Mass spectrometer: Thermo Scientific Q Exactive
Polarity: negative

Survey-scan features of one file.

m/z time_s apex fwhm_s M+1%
466.953 1002 7.7e5 10 -
592.946 1002 4.1e5 12 -
121.014 1002 3.5e5 2 -
544.940 1002 3.5e5 13 -
404.979 1002 2.9e5 8 -
600.933 1002 2.4e5 2 -
99.038 1002 2.2e5 17 -
728.936 1002 1.7e5 4 -
510.962 1002 1.6e5 8 -
565.940 1002 1.5e5 6 -
388.984 1002 1.5e5 3 -
689.944 1002 1.3e5 4 -
227.005 1003 3.3e5 6 -
181.035 1003 3.2e5 5 -
122.025 1003 1.8e5 11 -
98.975 1003 1.7e5 11 -
221.031 1003 1.7e5 2 -
606.941 1003 6.5e5 13 -
462.938 1003 6.3e5 12 -
532.925 1003 3.5e5 10 -
566.923 1003 2.3e5 6 -
248.996 1003 2.3e5 3 -
530.944 1003 1.8e5 4 -
786.921 1003 1.7e5 9 -
200.954 1004 9.1e5 22 -
197.048 1004 8.2e5 9 -
247.984 1004 6.8e5 18 -
614.929 1004 3.9e5 12 -
166.993 1004 3.0e5 16 -
240.998 1004 2.3e5 15 -
323.002 1004 2.0e5 4 -
245.997 1004 1.6e5 13 -
592.968 1004 1.6e5 3 -
264.008 1004 1.2e5 4 -
224.015 1004 3.2e5 10 -
584.959 1004 3.1e5 2 -
646.932 1004 2.0e5 3 -
136.991 1004 1.4e5 4 -
205.974 1004 1.4e5 3 -
180.037 1004 4.8e5 9 -
696.931 1004 4.5e5 12 -
137.028 1004 1.9e5 6 -
578.950 1004 1.6e5 3 -
742.957 1004 1.5e5 9 -
346.010 1004 1.4e5 6 -
598.954 1005 8.2e5 23 -
434.948 1005 7.9e5 17 -
548.956 1005 7.0e5 11 14
674.948 1005 5.2e5 16 -
412.966 1005 4.4e5 12 -
778.934 1005 4.4e5 14 -
120.017 1005 4.2e5 9 -
248.986 1005 2.8e5 8 -
444.991 1005 2.6e5 3 -
704.918 1005 2.2e5 4 -
556.943 1005 2.0e5 4 -
83.025 1005 5.1e5 2 -
180.041 1005 4.2e5 11 -
95.025 1005 2.9e5 173 -
265.075 1005 2.8e5 7 -
561.946 1005 2.3e5 4 -
171.102 1005 1.7e5 6 -
92.025 1005 1.7e5 1 -
263.150 1005 1.6e5 24 -
109.041 1005 4.0e5 2 -
306.982 1006 1.7e5 3 -
494.969 1006 6.3e5 12 -
630.959 1006 5.5e5 13 -
681.960 1006 2.2e5 4 -
577.949 1006 1.8e5 2 -
138.020 1006 1.7e5 2 -
427.964 1006 3.1e5 10 -
595.462 1006 2.1e5 6 -
525.998 1006 1.8e5 7 -
82.003 1007 6.3e5 8 -
688.944 1007 5.7e5 10 -
648.927 1007 2.3e5 3 -
471.956 1007 2.2e5 11 -
513.459 1007 2.1e5 3 -
216.050 1007 1.9e5 7 -
120.035 1007 1.8e5 2 -
140.009 1007 1.6e5 1 -
576.972 1007 7.0e5 19 -
225.994 1007 5.0e5 9 -
626.943 1007 3.2e5 5 -
542.967 1007 2.7e5 3 -
479.972 1007 2.4e5 3 -
684.950 1007 2.3e5 2 -
570.962 1007 2.7e5 2 -
261.979 1007 2.4e5 13 -
756.951 1007 4.4e5 8 -
443.996 1007 4.0e5 9 -
201.020 1007 3.3e5 6 -
128.005 1007 2.4e5 9 -
99.038 1007 2.1e5 11 -
113.993 1007 2.0e5 3 -
148.063 1007 1.9e5 2 -
569.987 1007 1.8e5 4 -
262.877 1007 1.7e5 15 -
386.942 1008 4.9e5 18 -
